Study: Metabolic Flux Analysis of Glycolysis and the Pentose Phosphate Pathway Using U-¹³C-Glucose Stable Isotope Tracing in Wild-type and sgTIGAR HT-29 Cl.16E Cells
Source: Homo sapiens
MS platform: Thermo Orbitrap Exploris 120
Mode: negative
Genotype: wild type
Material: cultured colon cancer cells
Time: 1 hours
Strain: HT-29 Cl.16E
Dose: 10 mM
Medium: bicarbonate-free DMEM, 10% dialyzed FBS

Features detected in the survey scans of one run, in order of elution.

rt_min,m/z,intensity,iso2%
2.52,378.1205,2.8e5,-
2.52,392.1163,1.9e5,-
2.52,164.0717,7.3e5,-
2.52,168.9894,4.5e5,-
2.53,202.0788,7.2e5,-
2.53,253.1445,3.1e5,-
2.53,383.1085,3.1e5,-
2.53,299.1378,2.5e5,-
2.53,358.0842,2.2e5,-
2.53,356.1591,9.7e5,-
2.53,159.0927,3.9e5,-
2.53,343.1723,2.8e5,-
2.54,97.0043,2.0e5,-
2.54,378.1410,2.0e5,-
2.55,116.0506,4.7e5,-
2.55,130.0913,3.4e5,-
2.55,438.1621,2.5e5,-
2.55,288.0602,7.5e5,-
2.55,429.1543,4.7e5,-
2.55,261.0412,4.6e5,35
2.55,159.0928,4.4e5,-
2.55,112.9856,2.5e5,-
2.56,204.0859,1.4e6,-
2.56,225.0645,6.9e5,-
2.56,160.9355,2.6e5,-
2.56,285.0854,9.2e5,-
2.57,307.0676,4.8e5,-
2.57,389.0706,2.1e5,-
2.58,145.0529,3.7e5,-
2.58,158.9391,2.6e5,-
2.58,88.0404,3.3e5,-
2.58,143.9914,3.0e5,-
2.58,134.8947,3.0e5,-
2.58,131.0907,1.0e6,-
2.58,112.0517,3.7e5,-
2.59,115.0513,7.0e5,-
2.59,145.0529,1.8e6,-
2.60,87.0564,3.6e5,-
2.60,144.0496,8.5e5,-
2.61,116.9286,7.5e5,-
2.61,117.0580,2.6e5,-
2.62,315.0810,7.8e5,-
2.62,89.0244,3.9e5,-
2.62,302.0936,3.3e5,-
2.62,318.0555,2.8e5,-
2.62,291.0366,2.3e5,-
2.62,237.0914,2.0e5,-
2.63,234.0812,1.3e6,-
2.63,101.0356,5.2e5,-
2.63,276.0684,5.1e5,-
2.63,275.0747,2.4e5,-
2.63,397.0840,2.3e5,-
2.63,72.9931,1.9e5,-
2.63,143.9915,3.6e5,-
2.63,203.0866,3.1e5,-
2.63,173.0568,2.1e5,-
2.63,225.0492,2.0e5,-
2.64,115.0513,1.9e6,19
2.64,125.0357,1.2e6,17
2.64,87.0564,7.6e5,-
2.64,305.0231,4.9e5,-
2.64,84.0091,4.1e5,-
2.64,366.0975,3.9e5,-
2.64,236.0880,3.1e5,-
2.64,299.0838,2.5e5,-
2.64,97.0407,2.4e5,-
2.65,274.0714,1.5e6,-
2.65,112.9856,5.8e5,-
2.65,217.0030,1.1e6,-
2.65,357.0615,3.0e5,-
2.65,127.0424,2.2e5,-
2.65,106.9808,2.0e5,-
2.67,153.0056,4.4e5,-
2.67,386.0875,2.0e5,-
2.67,88.0404,3.2e5,-
2.67,143.9915,3.2e5,-
2.68,106.9809,3.7e5,-
2.68,153.9981,5.1e5,-
2.68,387.0261,3.1e5,-
2.69,222.0983,6.7e5,-
2.69,115.0513,5.0e5,-
2.69,258.0750,4.5e5,33
2.69,223.0200,2.9e5,-
2.69,281.1078,1.6e6,5
2.69,201.0255,1.4e6,3
2.69,202.0263,2.1e5,-
2.69,116.9725,1.9e5,-
2.70,251.0972,1.7e6,5
2.70,217.0030,1.1e6,-
2.70,233.0864,2.2e5,-
2.70,217.1095,5.5e5,-
2.70,148.0438,4.0e5,-
2.71,235.9737,5.0e5,-
2.71,263.0972,3.2e5,-
2.71,153.0057,3.1e5,-
2.71,88.0404,3.0e5,-
2.71,128.0354,6.3e5,-
2.71,164.0717,4.0e5,-
2.71,143.9915,3.5e5,-
2.72,236.9799,3.1e5,-
2.72,134.8947,2.7e5,-
2.73,151.0612,2.8e5,-
2.74,168.9894,3.5e5,-
2.75,128.0354,8.7e5,3
2.76,89.0244,5.3e5,-
2.76,319.0768,4.8e5,10
2.76,476.0561,1.9e5,-
2.76,230.0468,1.3e6,-
2.76,206.0024,3.3e5,-
2.76,394.0530,2.1e5,-
2.76,233.0214,1.1e6,-
2.77,143.9915,3.6e5,-
2.77,134.8947,3.1e5,-
2.77,151.0612,4.8e5,-
2.77,112.0517,2.7e5,-
2.78,88.0404,5.4e5,-
2.78,171.9469,4.6e5,-
2.79,171.0275,6.6e5,-
2.79,260.0574,4.6e5,-
2.79,171.9469,1.1e6,-
2.79,78.9189,4.9e5,-
2.79,182.0129,3.8e5,-
2.79,249.0787,2.1e5,-
2.80,204.0481,7.1e5,-
2.80,87.0088,5.8e5,-
2.81,174.0020,1.0e6,-
2.81,120.0316,2.2e5,-
2.81,425.0654,1.9e5,-
2.81,204.0481,1.6e6,-
2.81,92.0346,4.9e5,-
2.81,187.0361,3.9e5,-
2.82,146.0823,1.1e6,-
2.82,277.0242,2.0e5,-
2.83,221.0123,1.1e6,-
2.83,91.0311,8.4e5,-
2.83,165.8944,4.8e5,-
2.83,168.9894,3.9e5,-
2.83,146.9831,3.3e5,-
2.83,192.0562,1.9e5,-
2.83,193.0620,1.0e6,-
2.83,300.0276,8.5e5,-
2.83,298.0296,8.1e5,-
2.83,300.1064,5.9e5,-
2.83,203.0822,4.8e5,-
2.83,163.8965,4.8e5,-
2.83,164.0717,3.8e5,-
2.83,192.0657,3.1e5,-
2.83,544.1738,2.1e5,-
2.83,118.0308,2.0e5,-
2.84,85.0044,4.4e5,-
2.84,333.1272,4.1e5,-
2.84,322.0096,2.1e5,-
2.84,278.0591,2.0e5,-
2.84,146.0823,1.7e6,-
2.84,459.1960,1.0e6,-
2.84,319.1310,3.3e5,-
2.84,320.0116,2.3e5,-
2.85,437.2140,2.0e6,-
2.85,318.0287,9.1e5,-
2.85,315.1246,5.0e5,67
2.85,442.1308,3.9e5,-
2.85,171.0149,3.4e5,-
2.85,247.0136,2.5e5,-
2.85,94.0387,2.3e5,-
2.85,219.1007,2.1e5,-
2.85,221.0123,1.5e6,-
2.85,71.0139,1.2e6,-
2.85,276.0620,6.8e5,-
2.85,226.0892,4.7e5,-
2.85,112.0517,3.7e5,-
2.85,114.0244,3.4e5,-
2.85,281.0991,3.2e5,-
2.85,244.0998,2.9e5,-
2.85,412.1201,2.3e5,-
2.86,203.0866,1.5e6,-
2.86,115.0207,1.3e6,-
2.86,224.0223,4.9e5,-
2.86,524.1337,2.0e5,-
2.86,87.0088,9.9e5,-
2.86,202.0414,4.1e5,-
2.86,291.0572,2.7e5,-
2.86,86.0247,2.1e5,-
2.87,243.9681,8.3e5,-
2.87,313.0518,2.4e5,-
2.87,246.9781,2.4e5,-
2.87,99.9258,2.4e5,-
2.88,171.0275,9.2e5,-
2.88,173.9626,5.5e5,-
2.88,281.0755,5.1e5,-
2.88,395.0547,2.9e5,-
2.88,134.0472,2.5e5,-
2.89,169.0619,9.6e5,-
2.89,254.0395,8.1e5,-
2.89,171.0275,1.1e6,-
2.89,130.0510,4.8e5,-
2.90,215.0328,1.4e6,-
2.90,280.0837,3.6e5,-
2.90,276.0773,8.2e5,38
2.90,174.0375,1.9e5,-
2.90,169.0619,1.2e6,-
2.90,251.0649,2.0e5,-
2.91,179.0561,1.7e6,-
2.91,349.1252,2.7e5,-
2.92,126.9050,2.0e5,-
2.92,143.9914,3.9e5,-
2.92,113.0244,3.4e5,-
2.92,269.0878,2.5e5,-
2.94,90.0278,8.4e5,-
2.94,103.0401,3.5e5,-
2.94,124.9914,3.2e5,-
2.94,126.9050,2.2e5,-
2.95,116.9725,1.9e5,-
2.95,157.0619,1.9e5,-
2.95,366.1089,1.4e6,-
2.95,113.0245,6.5e5,-
2.95,112.9856,3.1e5,-
2.95,373.1254,2.4e5,-
2.95,180.0595,2.0e5,-
2.95,143.0350,2.0e5,-
2.95,73.0295,4.2e5,-
2.96,71.0139,1.1e6,-
2.96,171.9469,3.8e5,-
2.96,161.0455,3.7e5,-
2.96,116.9725,2.7e5,-
2.96,119.0350,2.1e5,-
2.96,217.0298,1.3e6,-
2.96,85.0295,3.6e5,-
2.96,101.0244,3.3e5,-
2.96,126.9050,2.5e5,-
2.96,242.0518,2.4e5,-
2.97,78.9189,2.5e5,-
2.97,187.0419,1.1e6,-
2.97,128.0354,2.3e5,-
2.98,112.0517,3.2e5,-
2.98,112.9856,2.9e5,-
2.99,116.9725,2.8e5,-
2.99,305.0231,4.4e5,-
2.99,387.0261,2.9e5,-
2.99,217.0030,1.0e6,-
3.00,223.0200,3.1e5,-
3.00,168.9893,2.9e5,-
3.01,283.0289,2.2e5,-
3.02,201.0255,1.5e6,-
3.02,85.0043,4.0e5,-
3.02,160.0615,2.7e5,-
3.02,128.0354,2.0e5,-
3.02,143.9915,5.7e5,-
3.03,112.0517,2.8e5,-
3.04,171.9469,2.9e5,-
3.04,112.9856,2.0e5,-
3.04,201.0255,1.6e6,-
3.05,203.0231,2.4e5,-
3.05,85.0043,3.7e5,-
3.05,144.0666,2.6e5,-
3.06,143.9917,4.4e5,-
3.06,128.0354,3.6e5,-
3.08,144.0666,4.4e5,-
3.08,362.0809,3.2e5,-
3.08,74.0248,3.2e5,-
3.08,444.0840,2.8e5,-
3.08,274.0609,2.2e5,-
3.08,160.0615,5.5e5,-
3.08,168.9894,3.2e5,-
3.08,419.1388,2.1e5,-
3.09,112.0517,3.2e5,-
3.09,255.1326,1.1e6,-
3.09,258.0833,4.5e5,14
3.09,146.0459,2.8e5,-
3.09,280.0779,2.2e5,-
3.09,117.0751,1.6e6,-
3.09,209.1547,3.9e5,-
3.09,139.9846,3.7e5,-
3.09,174.0303,3.2e5,-
3.09,253.1446,2.2e5,-
3.10,201.0493,5.3e5,-
3.10,143.9915,4.8e5,-
3.11,114.0561,2.5e5,-
3.11,112.9856,2.5e5,-
3.11,92.0345,9.6e5,-
3.11,168.9894,3.2e5,-
3.12,143.9915,5.0e5,-
3.13,128.0354,3.4e5,-
3.13,168.9894,3.3e5,-
3.13,116.9725,3.0e5,-
3.13,174.0303,2.5e5,-
3.13,130.0510,7.1e5,-
3.13,119.9470,4.6e5,-
3.13,256.0594,1.9e5,-
3.14,209.0238,2.8e5,-
3.14,85.0043,3.3e5,-
3.15,194.9059,2.5e5,-
3.16,143.9915,5.1e5,-
3.16,189.0404,4.1e5,-
3.16,117.0752,4.3e5,-
3.18,87.0451,1.2e6,25
3.18,117.0751,3.7e5,-
3.18,146.0459,2.1e5,-
3.19,134.8947,6.2e5,-
3.19,92.0345,4.6e5,-
3.19,136.8917,2.1e5,-
3.20,514.6730,2.9e5,-
3.20,307.1122,1.5e6,-
3.20,117.0751,2.6e5,-
3.21,92.0345,4.6e5,-
3.21,373.0839,2.5e5,-
3.21,199.0336,2.1e5,-
3.21,196.0591,1.1e6,-
3.21,119.9470,6.4e5,-
3.21,168.9894,3.8e5,-
3.21,116.9725,3.4e5,-
3.22,184.0323,4.9e5,-
3.22,124.9840,4.5e5,-
3.22,154.9474,2.9e5,-
3.22,157.0134,2.2e5,-
3.22,112.0517,3.4e5,-
3.22,172.0147,2.3e5,38
3.23,196.0591,1.4e6,5
3.23,251.1013,5.0e5,-
3.24,92.0345,5.9e5,-
3.24,199.0336,3.6e5,-
3.24,442.0684,2.5e5,-
3.24,278.0622,2.0e5,-
3.24,196.0591,1.4e6,5
3.24,168.9894,3.7e5,-
3.24,235.9737,3.6e5,-
3.25,121.0295,3.4e5,-
3.26,209.0238,3.8e5,-
3.26,360.0652,3.4e5,-
3.26,134.8947,3.1e5,-
3.26,165.0193,2.8e5,-
3.26,92.0345,5.7e5,-
3.26,234.9758,3.1e5,-
3.26,134.0472,2.4e5,-
3.27,181.0718,1.2e6,-
3.27,130.0510,4.9e5,-
3.28,256.0677,4.5e5,-
3.28,329.0942,3.8e5,-
3.28,119.0350,3.3e5,-
3.28,229.1346,1.3e6,-
3.28,180.0665,3.5e5,-
3.28,455.0871,2.8e5,-
3.28,74.0248,2.2e5,-
3.29,301.0565,2.3e5,-
3.29,134.8947,3.3e5,-
3.30,112.9856,3.2e5,-
3.31,181.0718,2.0e6,-
3.31,217.0030,8.9e5,-
3.31,201.0255,2.0e6,17
3.31,129.0194,5.4e5,-
3.31,202.0263,2.8e5,-
3.32,370.1402,2.0e5,54
3.32,371.1366,7.7e5,-
3.32,92.0345,4.9e5,-
3.32,146.0459,4.7e5,-
3.33,284.0517,9.8e5,-
3.33,202.0485,1.5e6,-
3.33,93.0346,5.4e5,-
3.33,366.0546,4.7e5,-
3.33,206.0493,1.9e5,-
3.34,487.1075,3.1e5,-
3.34,344.0986,2.7e5,-
3.34,201.0709,2.0e5,-
3.34,300.0256,2.0e5,-
3.34,427.0862,4.4e5,-
3.34,586.1784,4.2e5,-
3.34,203.0866,3.8e5,-
3.34,468.1000,3.1e5,-
3.34,789.2356,2.5e5,-
3.34,281.0182,2.4e5,-
3.34,120.0316,2.1e5,-
3.34,465.1129,1.9e5,-
3.35,262.0697,1.8e6,-
3.35,238.0253,1.2e6,-
3.35,399.0963,1.1e6,8
3.35,119.0503,9.5e5,-
3.35,421.0783,7.5e5,-
3.35,102.0197,5.6e5,-
3.35,608.1604,5.2e5,-
3.35,74.0248,3.2e5,-
3.35,441.0810,3.2e5,39
3.35,136.0768,2.7e5,-
3.35,322.0783,2.5e5,24
3.35,624.1344,2.3e5,-
3.35,217.9915,2.2e5,-
3.35,690.1643,2.0e5,-
3.35,443.0601,2.5e5,-
3.35,72.0091,2.2e5,-
3.36,202.0485,1.6e6,-
3.36,373.0839,3.9e5,-
3.36,128.0354,2.9e5,-
3.36,349.1017,2.6e5,-
3.36,229.1346,1.7e6,-
3.36,231.0235,9.0e5,-
3.36,102.0197,7.0e5,-
3.36,576.1398,4.6e5,-
3.36,240.0223,4.0e5,-
3.36,218.0225,3.4e5,-
3.36,112.0517,3.1e5,-
3.36,183.0663,2.8e5,-
3.37,273.1245,4.6e5,-
